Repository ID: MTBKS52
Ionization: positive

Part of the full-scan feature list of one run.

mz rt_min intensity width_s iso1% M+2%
680.697 16.13 9.1e0 3 - -
105.956 16.13 9.1e0 8 - -
604.586 16.13 3.3e1 10 - -
534.505 16.13 2.2e1 16 - -
553.556 16.13 1.7e1 5 - -
484.485 16.13 1.3e1 5 - -
149.024 16.13 1.1e1 4 - -
282.913 16.13 7.0e0 3 - -
620.631 16.14 2.8e1 4 - -
560.523 16.14 2.1e1 7 - -
653.682 16.14 1.2e1 4 - -
589.557 16.14 9.1e0 5 - -
694.706 16.14 8.1e0 6 - -
486.514 16.14 7.6e0 6 - -
610.627 16.15 2.2e1 5 - -
650.667 16.15 2.1e1 4 - -
508.480 16.15 1.8e1 6 - -
102.096 16.15 9.1e0 7 - -
689.679 16.15 8.1e0 7 - -
568.594 16.16 2.7e1 5 - -
147.939 16.16 1.1e1 4 - -
524.517 16.17 2.9e1 15 - -
112.519 16.17 2.8e1 10 - -
453.790 16.17 2.6e1 10 - -
413.289 16.17 1.4e1 5 - -
157.086 16.17 1.3e1 4 - -
542.577 16.17 1.3e1 4 - -
732.700 16.17 1.0e1 5 - -
244.882 16.17 7.1e0 7 - -
576.553 16.18 3.2e1 13 - -
113.018 16.18 2.5e1 12 - -
546.501 16.18 1.2e1 6 - -
517.448 16.18 7.1e0 3 - -
562.546 16.19 2.9e1 4 - -
548.524 16.19 2.3e1 5 - -
676.683 16.19 2.0e1 3 - -
498.504 16.19 1.7e1 11 - -
145.987 16.19 1.5e1 6 - -
588.554 16.19 2.5e1 14 - -
609.608 16.19 1.6e1 3 - -
102.093 16.19 1.2e1 7 - -
397.309 16.19 7.1e0 4 - -
115.965 16.19 7.1e0 3 - -
538.533 16.20 3.1e1 5 - -
621.604 16.20 1.9e1 4 - -
635.619 16.20 1.2e1 4 - -
662.654 16.21 2.2e1 3 - -
532.485 16.21 9.3e0 3 - -
228.195 16.21 6.1e0 3 - -
186.981 16.22 2.5e1 4 - -
581.580 16.22 2.0e1 3 - -
100.014 16.22 1.8e1 16 - -
628.577 16.22 1.8e1 4 - -
635.635 16.22 1.7e1 3 - -
657.614 16.22 1.2e1 4 - -
552.551 16.23 3.2e1 6 - -
536.513 16.23 2.4e1 6 - -
637.648 16.23 2.2e1 11 - -
715.202 16.23 1.7e1 9 - -
590.571 16.24 2.8e1 5 - -
522.501 16.24 2.4e1 5 - -
101.510 16.24 1.3e1 16 - -
577.554 16.24 2.1e1 6 - -
659.631 16.24 1.0e1 9 - -
185.992 16.24 8.0e0 4 - -
243.886 16.25 3.4e1 4 - -
526.543 16.25 2.3e1 5 - -
675.663 16.25 7.1e0 4 - -
593.598 16.26 3.2e1 7 - -
554.567 16.26 3.1e1 5 - -
633.628 16.26 1.4e1 12 - -
518.475 16.26 1.0e1 7 - -
124.086 16.26 1.0e1 13 - -
606.597 16.27 3.2e1 3 - -
576.564 16.27 2.6e1 3 - -
170.100 16.27 1.3e1 4 - -
625.654 16.27 1.2e1 10 - -
639.683 16.27 1.1e1 5 - -
173.080 16.27 1.1e1 3 - -
273.167 16.28 2.7e1 5 - -
927.249 16.28 1.1e1 6 - -
751.534 16.28 9.1e0 6 - -
580.579 16.29 3.2e1 4 - -
453.788 16.29 3.1e1 8 - -
636.649 16.29 2.6e1 7 - -
336.336 16.29 2.3e1 3 - -
507.460 16.29 6.4e0 4 - -
140.996 16.30 3.1e1 7 - -
622.624 16.30 2.5e1 4 - -
688.670 16.30 1.4e1 4 - -
600.550 16.30 1.1e1 4 - -
527.528 16.30 9.4e0 4 - -
188.978 16.30 6.1e0 5 - -
620.629 16.30 3.2e1 4 - -
215.133 16.30 1.4e1 3 - -
564.555 16.31 3.0e1 12 - -
632.611 16.31 2.6e1 5 - -
142.993 16.31 1.6e1 5 - -
658.640 16.31 1.5e1 10 - -
157.086 16.31 1.2e1 5 - -
